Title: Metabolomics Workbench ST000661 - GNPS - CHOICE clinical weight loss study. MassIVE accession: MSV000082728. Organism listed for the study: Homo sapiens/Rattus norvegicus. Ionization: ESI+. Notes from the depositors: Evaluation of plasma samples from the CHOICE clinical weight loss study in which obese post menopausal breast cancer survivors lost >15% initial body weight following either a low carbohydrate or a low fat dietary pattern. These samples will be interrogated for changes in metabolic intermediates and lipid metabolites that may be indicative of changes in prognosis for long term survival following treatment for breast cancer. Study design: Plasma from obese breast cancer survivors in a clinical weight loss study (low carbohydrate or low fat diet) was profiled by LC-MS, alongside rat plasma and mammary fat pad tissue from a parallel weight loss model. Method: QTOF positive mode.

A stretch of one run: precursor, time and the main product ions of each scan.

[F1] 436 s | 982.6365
184.0730   14
786.0905   1
788.6173   100
982.6412   26

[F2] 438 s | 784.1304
124.9992   4
184.0754   100
184.0964   7
600.5812   13
724.5536   14
724.5851   38

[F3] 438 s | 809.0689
184.0731   78
185.0774   6
625.5704   100
749.4995   7
749.5257   5
749.5491   13
749.5705   43
749.5996   5
806.0562   10
809.0575   10

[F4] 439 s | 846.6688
124.9997   1
184.0732   55
526.3235   1
705.5779   1
788.6146   100

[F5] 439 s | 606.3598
223.0517   35
224.0555   18
271.2055   27
272.2081   38
279.1145   100
280.1177   84
335.1770   57
336.1805   79
494.1920   16
550.2554   28

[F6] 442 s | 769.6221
184.0742   8
185.0739   2
390.3711   2
605.5352   2
610.5883   20
610.6136   6
628.6048   51
726.5253   3
751.6076   7
769.6122   100

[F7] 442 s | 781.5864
184.0733   28
185.0762   4
576.5015   5
598.4895   5
640.5740   100
640.6158   6
722.4691   9
722.5402   12
722.5704   8
779.1038   4

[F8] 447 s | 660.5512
271.2471   3
311.2581   6
337.2748   19
363.2870   9
625.5098   9
625.5333   9
643.5250   11
643.5464   7
660.5571   100

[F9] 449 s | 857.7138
184.0731   26
185.0730   2
674.5133   3
781.6513   1
798.6154   1
798.6345   2
799.6650   100
857.7108   37

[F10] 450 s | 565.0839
116.9681   4
195.0355   28
268.9493   3
286.9631   1
310.9948   5
329.0056   17
353.0434   3
371.0538   100
371.7254   1
565.0786   6

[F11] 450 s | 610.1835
147.0654   3
221.0840   10
266.9983   11
281.0501   13
355.0698   58
400.9841   7
415.0355   4
489.0560   2
577.1276   2
610.1832   100

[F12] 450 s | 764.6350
184.0729   6
185.0754   1
262.2534   10
264.2650   1
340.2834   1
579.5342   33
584.5762   5
586.5946   2
602.5920   3
764.6306   100

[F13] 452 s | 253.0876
59.0640   49
88.9357   3
114.9579   5
116.9682   77
134.9803   11
152.9894   2
195.0362   100
253.0894   8

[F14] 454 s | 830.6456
184.0730   100
185.0764   10
647.5043   11
668.6031   6
668.6310   4
771.4851   6
772.6177   99

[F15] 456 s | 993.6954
184.0737   11
304.0243   6
799.6678   100
800.2748   2
830.5453   1
874.5399   2
933.6367   43
933.6957   2
993.6893   23

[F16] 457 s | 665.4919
328.0817   11
440.2029   49
496.2667   76
497.2735   61
552.3380   47
553.3150   16
553.3339   33
608.3952   28
609.3961   100
665.4948   52

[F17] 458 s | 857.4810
116.9688   10
134.9769   3
184.0696   11
195.0344   64
195.0566   1
857.4862   100

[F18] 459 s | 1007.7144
184.0724   14
813.6807   100
1007.7117   17

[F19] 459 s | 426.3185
162.9467   24
180.9594   6
184.0685   2
222.0243   10
264.2683   14
402.2969   5
417.3144   15
417.3395   2
426.3176   100

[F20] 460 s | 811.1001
184.0747   10
626.5741   58
626.6161   9
627.5836   51
627.6185   6
750.5720   56
751.5803   100

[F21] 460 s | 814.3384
86.0984   2
124.9993   6
184.0733   100
185.0752   5
795.6712   8
796.6784   4
811.1246   5
812.0869   2
812.7095   2

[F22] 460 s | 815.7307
125.0002   2
184.0736   100
185.0762   32
186.0771   12
797.6768   7
813.1001   5

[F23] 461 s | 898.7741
86.0987   5
184.0741   11
198.0891   3
827.7020   4
838.6635   4
848.6515   3
895.8203   2
895.9244   2
895.9836   2
898.7716   100

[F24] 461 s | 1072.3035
281.0517   6
355.0720   14
371.1022   17
429.0839   9
429.1034   5
445.1267   6
503.1083   11
1037.2714   10
1037.3356   4
1072.3071   100

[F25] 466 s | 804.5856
184.0741   15
185.0772   3
186.0790   3
385.2744   16
420.3237   10
621.4857   4
663.5679   6
745.4742   5
761.5492   3
804.5799   100

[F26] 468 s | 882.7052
125.0006   4
184.0758   49
185.0745   9
668.6129   19
792.6348   18
824.6432   100
824.6725   30
836.6935   10
851.6697   21
852.6402   46

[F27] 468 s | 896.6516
86.0987   1
146.9793   1
184.0761   2
691.6040   1
713.5807   7
777.5839   1
837.5735   30
838.6348   2
893.8221   1
896.6462   100

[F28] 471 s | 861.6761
184.0747   3
678.6089   11
780.6073   1
802.6062   20
802.6890   1
803.6855   4
805.3249   1
831.6429   1
835.6696   1
861.6776   100

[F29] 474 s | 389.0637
116.9682   37
134.9800   5
152.9874   3
177.0261   1
195.0361   100
371.0548   20
389.0642   6

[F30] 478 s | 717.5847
162.9423   3
313.2677   4
339.2817   2
420.3137   9
542.3192   3
600.5956   3
617.5120   21
657.4551   2
715.3271   4
717.5786   100
